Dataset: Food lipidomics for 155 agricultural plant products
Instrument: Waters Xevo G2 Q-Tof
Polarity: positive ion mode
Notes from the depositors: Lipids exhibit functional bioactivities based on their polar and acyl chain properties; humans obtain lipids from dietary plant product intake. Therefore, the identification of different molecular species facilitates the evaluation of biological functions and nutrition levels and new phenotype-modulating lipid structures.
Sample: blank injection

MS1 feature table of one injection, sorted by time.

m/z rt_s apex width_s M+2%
808.753 468 2.3e2 3 -
199.172 468 2.7e2 2 -
806.694 468 2.5e2 1 -
158.156 469 2.9e2 3 -
111.092 469 5.7e2 2 -
183.147 469 5.6e2 1 -
780.689 470 6.3e2 3 -
338.340 470 5.3e2 4 -
171.154 470 3.7e2 3 -
393.292 470 2.6e2 2 -
206.157 470 2.6e2 2 -
519.304 470 2.1e2 4 -
295.219 470 2.9e2 2 -
209.084 470 2.0e2 1 -
780.700 470 4.5e2 2 -
155.120 471 4.3e2 2 -
809.740 471 2.9e2 1 -
795.746 471 2.7e2 2 -
163.135 471 2.7e2 2 -
794.738 471 2.5e2 3 -
767.637 471 2.5e2 2 -
207.166 471 3.9e2 2 -
766.653 471 3.2e2 2 -
338.351 471 2.4e2 2 -
125.110 471 2.3e2 3 -
309.228 471 2.0e2 2 -
199.169 471 3.3e2 2 -
207.159 471 2.7e2 2 -
808.729 471 2.5e2 6 -
995.330 471 2.2e2 1 -
810.758 471 2.1e2 2 -
427.381 471 5.2e2 2 -
151.123 471 3.1e2 2 -
158.155 471 1.9e2 3 -
392.302 472 2.4e2 2 -
219.170 472 2.3e2 3 -
156.144 472 2.1e2 2 -
392.291 472 4.3e2 1 -
766.639 472 3.9e2 1 -
198.160 472 2.8e2 2 -
279.159 472 4.9e2 8 -
195.128 472 4.1e2 2 -
770.699 472 2.1e2 2 -
782.724 473 4.4e2 2 -
155.109 473 2.5e2 3 -
824.767 473 2.4e2 2 -
199.174 473 5.7e2 3 -
187.129 473 3.0e2 3 -
436.349 473 2.3e2 1 -
769.716 473 5.8e2 2 -
810.738 473 4.1e2 3 -
796.708 473 2.7e2 2 -
885.774 474 3.8e2 1 -
809.732 474 3.3e2 2 -
237.179 474 2.4e2 2 -
279.089 474 2.2e2 2 -
131.106 474 2.0e2 1 -
810.758 474 4.8e2 2 -
795.718 474 3.5e2 6 -
251.134 474 2.8e2 2 -
309.221 474 2.5e2 2 -
338.344 474 5.2e2 3 -
219.178 474 4.4e2 3 -
139.124 474 3.6e2 2 -
450.352 474 3.4e2 2 -
301.217 474 4.3e2 3 -
419.335 474 2.1e2 2 -
111.093 475 3.9e2 2 -
809.747 475 2.3e2 3 -
806.722 475 6.5e2 2 -
207.160 475 4.0e2 2 -
436.336 475 4.0e2 2 -
114.092 475 2.6e2 3 -
811.758 475 2.6e2 1 -
899.793 475 2.0e2 2 -
392.307 475 2.4e2 2 -
137.110 476 3.8e2 2 -
183.148 476 5.2e2 5 -
279.092 476 2.2e2 3 -
810.738 477 4.1e2 2 -
171.153 477 5.7e2 4 -
157.133 477 4.1e2 2 -
823.746 477 3.2e2 4 -
822.755 477 2.4e2 3 -
898.799 477 2.3e2 3 -
248.163 477 4.0e2 2 -
450.367 477 2.3e2 2 -
153.128 478 6.8e2 2 -
206.151 478 4.5e2 1 -
228.192 478 3.5e2 2 -
796.715 478 3.0e2 4 -
111.092 478 2.9e2 2 -
870.756 478 2.5e2 2 -
782.721 478 5.0e2 3 -
199.171 478 4.8e2 3 -
128.110 478 4.7e2 3 -
142.123 478 3.2e2 3 -
209.082 478 2.7e2 3 -
183.152 478 4.9e2 2 -
251.183 478 2.0e2 2 -
896.762 478 4.9e2 2 -
167.035 478 4.8e2 2 -
219.184 479 3.9e2 2 -
158.156 479 3.3e2 3 -
799.687 479 2.7e2 2 -
797.732 479 2.0e2 3 -
251.127 479 2.2e2 3 -
237.116 479 4.7e2 2 -
219.174 479 2.7e2 2 -
864.768 479 5.9e2 1 -
156.137 479 4.3e2 2 -
823.713 479 4.1e2 2 -
821.737 479 4.0e2 1 -
125.109 479 3.8e2 6 -
838.754 479 2.6e2 2 -
896.777 480 5.3e2 2 -
207.163 480 4.1e2 1 -
129.105 480 5.6e2 1 -
155.117 480 3.8e2 3 -
338.342 480 3.1e2 4 -
517.298 480 2.2e2 2 -
209.080 480 2.2e2 1 -
128.106 480 4.3e2 5 -
279.162 481 4.1e2 2 -
796.728 481 3.4e2 1 -
171.142 481 3.3e2 4 -
207.155 481 2.6e2 2 -
167.031 481 4.5e2 1 -
275.157 481 4.9e2 2 -
783.738 481 3.9e2 1 -
898.782 481 2.6e2 4 -
837.783 481 2.6e2 2 -
824.775 482 4.2e2 2 -
199.176 482 3.6e2 3 -
809.729 482 2.8e2 2 -
199.165 482 2.1e2 4 -
420.324 482 2.8e2 1 -
450.358 482 4.3e2 4 -
251.186 482 4.0e2 2 -
898.813 482 2.7e2 2 -
1129.340 482 5.2e2 2 -
898.796 482 2.5e2 2 -
811.749 482 2.0e2 4 -
243.018 483 2.0e2 2 -
848.745 483 2.0e2 3 -
170.153 483 2.0e2 3 -
1130.301 483 4.5e2 3 -
419.313 483 4.4e2 2 -
810.761 483 3.7e2 3 -
302.219 483 3.6e2 2 -
449.331 483 2.1e2 1 -
822.762 483 3.4e2 3 -
428.386 483 3.3e2 2 -
863.788 483 2.0e2 3 -
1132.335 484 5.4e2 1 -
392.286 484 4.6e2 5 -
279.165 484 3.6e2 2 -
450.349 484 2.5e2 2 -
209.081 484 2.4e2 6 -
427.377 484 6.4e2 7 -
338.338 484 4.9e2 2 -
795.745 484 4.5e2 1 -
142.126 484 2.3e2 2 -
158.156 484 2.1e2 2 -
1131.289 484 4.4e2 4 -
809.744 484 5.9e2 2 -
156.139 484 5.0e2 1 -
241.201 484 2.7e2 2 -
237.113 484 2.1e2 2 -
849.752 485 4.0e2 2 -
835.738 485 3.6e2 2 -
862.786 485 4.2e2 2 -
810.752 485 3.6e2 3 -
413.265 485 2.2e2 6 -
183.150 485 4.8e2 8 -
219.175 485 2.8e2 7 -
924.816 486 2.0e2 4 -
850.768 486 2.5e2 3 -
795.720 486 2.3e2 2 -
279.089 486 2.0e2 6 -
822.743 486 5.5e2 4 -
151.124 486 3.8e2 5 -
450.359 486 2.7e2 3 -
784.751 486 2.2e2 4 -
787.675 486 2.1e2 2 -
898.783 487 3.8e2 2 -
338.344 487 3.3e2 8 -
128.106 487 3.6e2 5 -
794.707 487 3.3e2 6 -
392.276 487 2.8e2 3 -
847.752 487 2.7e2 2 -
237.190 487 2.0e2 3 -
167.035 488 4.2e2 4 -
427.389 488 4.1e2 2 -
1071.328 488 4.1e2 2 -
849.767 488 3.0e2 3 -
896.784 488 2.0e2 2 -
796.732 488 6.7e2 3 -
797.743 488 5.9e2 2 -
139.119 488 5.0e2 3 -
137.106 488 2.6e2 11 -
862.753 489 4.7e2 2 -
114.093 489 4.3e2 2 -
450.371 489 2.3e2 2 -
1071.366 489 5.2e2 3 -
797.717 489 4.2e2 4 -
155.118 489 3.5e2 6 -
125.106 489 3.3e2 4 -
450.346 489 2.4e2 2 -
251.184 489 2.2e2 2 -
151.128 489 5.0e2 3 -
783.733 489 2.4e2 3 -
207.159 489 3.8e2 5 -
824.772 489 3.7e2 5 -
199.170 489 3.0e2 4 -
198.161 489 2.4e2 3 -
392.292 490 5.2e2 3 -
851.783 490 4.2e2 2 -
139.123 490 3.9e2 3 -
837.755 490 3.1e2 2 -
862.787 490 2.5e2 2 -
846.733 490 5.8e2 1 -
850.792 490 4.8e2 2 -
158.160 490 3.9e2 1 -
183.155 490 3.2e2 2 -
811.749 490 2.3e2 1 -
768.708 491 3.9e2 1 -
157.125 491 2.0e2 2 -
795.739 491 2.6e2 2 -
413.259 491 2.3e2 3 -
427.364 491 3.9e2 3 -
129.057 491 3.8e2 1 -
823.730 491 2.8e2 2 -
183.147 492 6.6e2 1 -
796.710 492 4.5e2 2 -
836.768 492 2.4e2 3 -
822.755 492 3.3e2 4 -
167.040 492 3.1e2 2 -
111.094 492 2.2e2 2 -
846.761 492 4.6e2 3 -
850.775 492 3.6e2 3 -
207.163 492 3.1e2 1 -
234.055 492 2.5e2 3 -
167.033 493 5.8e2 2 -
450.348 493 4.1e2 2 -
783.717 493 2.7e2 2 -
219.169 493 3.8e2 2 -
125.108 493 3.5e2 3 -
151.094 493 2.6e2 1 -
392.273 493 5.0e2 2 -
151.123 493 4.6e2 2 -
863.797 493 2.6e2 3 -
129.065 493 2.6e2 1 -
873.794 494 5.1e2 2 -
872.778 494 4.0e2 4 -
837.778 494 3.6e2 5 -
183.099 494 3.5e2 2 -
824.752 494 3.5e2 2 -
129.100 494 4.5e2 1 -
820.741 494 2.8e2 3 -
156.141 494 2.5e2 3 -
287.224 494 2.2e2 2 -
217.108 494 4.0e2 2 -
838.781 494 3.9e2 3 -
849.768 494 3.0e2 5 -
938.834 494 2.8e2 2 -
260.203 494 2.1e2 3 -
836.754 495 5.0e2 2 -
872.763 495 4.3e2 3 -
822.744 495 2.8e2 1 -
195.124 495 2.1e2 4 -
450.354 495 3.1e2 2 -
782.697 495 3.0e2 2 -
862.774 495 2.0e2 2 -
171.143 495 6.0e2 3 -
209.086 495 4.5e2 3 -
128.108 495 3.7e2 4 -
798.741 496 2.9e2 3 -
940.818 496 2.5e2 2 -
835.764 496 6.1e2 3 -
863.781 496 3.3e2 2 -
129.104 496 3.0e2 1 -
428.383 496 2.5e2 3 -
809.750 496 3.3e2 3 -
139.125 496 2.9e2 2 -
822.756 497 5.7e2 3 -
142.121 497 5.1e2 2 -
912.804 497 2.6e2 2 -
171.149 497 6.5e2 7 -
835.751 497 4.6e2 5 -
111.091 497 2.8e2 1 -
899.801 497 2.6e2 2 -
205.153 497 3.3e2 2 -
875.785 497 3.1e2 3 -
876.781 497 2.8e2 3 -
852.794 497 2.1e2 3 -
898.786 497 5.9e2 3 -
878.788 497 3.1e2 2 -
206.157 498 4.8e2 2 -
151.120 498 5.5e2 1 -
301.217 498 5.2e2 3 -
139.122 498 4.6e2 7 -
690.506 498 2.9e2 3 -
939.798 498 2.6e2 2 -
338.338 498 5.9e2 2 -
155.115 498 3.9e2 3 -
156.118 498 3.2e2 2 -
419.312 498 3.0e2 2 -
864.791 498 3.0e2 2 -
199.175 498 2.8e2 2 -
413.259 498 2.2e2 2 -
802.690 498 2.0e2 3 -
912.820 498 4.3e2 2 -
151.127 498 3.4e2 3 -
864.807 498 2.0e2 3 -
810.749 499 2.6e2 2 -
392.286 499 6.5e2 8 -
808.731 499 4.0e2 2 -
900.803 499 2.7e2 3 -
821.731 499 2.2e2 1 -
811.741 499 5.2e2 2 -
167.027 499 2.9e2 2 -
265.141 499 2.8e2 1 -
279.094 499 2.8e2 5 -
837.754 499 6.6e2 6 -
811.750 499 2.7e2 2 -
248.163 499 2.4e2 4 -
866.760 499 2.2e2 2 -
427.375 500 5.7e2 7 -
183.151 500 5.4e2 2 -
876.797 500 2.8e2 3 -
157.131 500 2.7e2 2 -
939.821 500 4.7e2 1 -
219.175 500 3.8e2 3 -
450.358 500 2.9e2 5 -
926.820 500 2.3e2 3 -
167.034 500 4.4e2 4 -
834.778 500 4.0e2 2 -
158.152 500 2.6e2 2 -
125.104 500 3.8e2 1 -
836.751 500 3.7e2 2 -
241.201 500 3.5e2 2 -
207.162 500 3.2e2 3 -
251.179 501 4.3e2 3 -
129.105 501 4.0e2 3 -
825.764 501 2.1e2 2 -
912.832 501 4.7e2 3 -
810.731 501 2.7e2 2 -
838.771 501 6.4e2 2 -
864.783 501 3.5e2 2 -
486.445 501 2.0e2 2 -
834.767 502 4.0e2 2 -
808.737 502 3.8e2 2 -
419.305 502 2.3e2 3 -
139.117 502 3.6e2 3 -
850.786 502 3.3e2 3 -
413.270 502 3.2e2 3 -
853.778 502 2.1e2 1 -
899.792 502 2.0e2 2 -
171.154 502 4.2e2 3 -
209.080 502 3.1e2 2 -
267.150 502 2.0e2 2 -
866.776 502 5.2e2 3 -
125.108 502 4.4e2 2 -
794.715 502 3.8e2 1 -
837.751 502 2.4e2 1 -
169.122 502 2.2e2 3 -
155.113 502 2.2e2 3 -
939.821 503 5.0e2 2 -
198.998 503 2.6e2 2 -
338.346 503 2.5e2 2 -
863.778 503 4.7e2 1 -
837.784 503 4.5e2 1 -
450.350 503 4.4e2 1 -
865.778 503 3.0e2 4 -
211.138 503 2.1e2 2 -
808.723 503 2.1e2 3 -
253.184 504 3.7e2 2 -
371.313 504 2.4e2 2 -
142.120 504 2.1e2 4 -
167.035 504 4.4e2 2 -
265.143 504 2.1e2 3 -
864.784 504 5.9e2 2 -
938.836 504 4.2e2 3 -
1203.323 504 3.7e2 3 -
850.771 505 6.4e2 2 -
128.106 505 4.7e2 5 -
151.122 505 4.1e2 7 -
251.184 505 2.4e2 3 -
142.124 505 4.6e2 5 -
1203.344 505 4.0e2 2 -
167.031 505 3.5e2 4 -
198.163 505 3.5e2 1 -
156.115 505 3.2e2 1 -
130.053 505 2.8e2 3 -
209.077 505 2.2e2 2 -
279.149 505 6.3e2 2 -
834.750 505 4.6e2 3 -
851.792 505 4.5e2 4 -
848.779 505 4.2e2 1 -
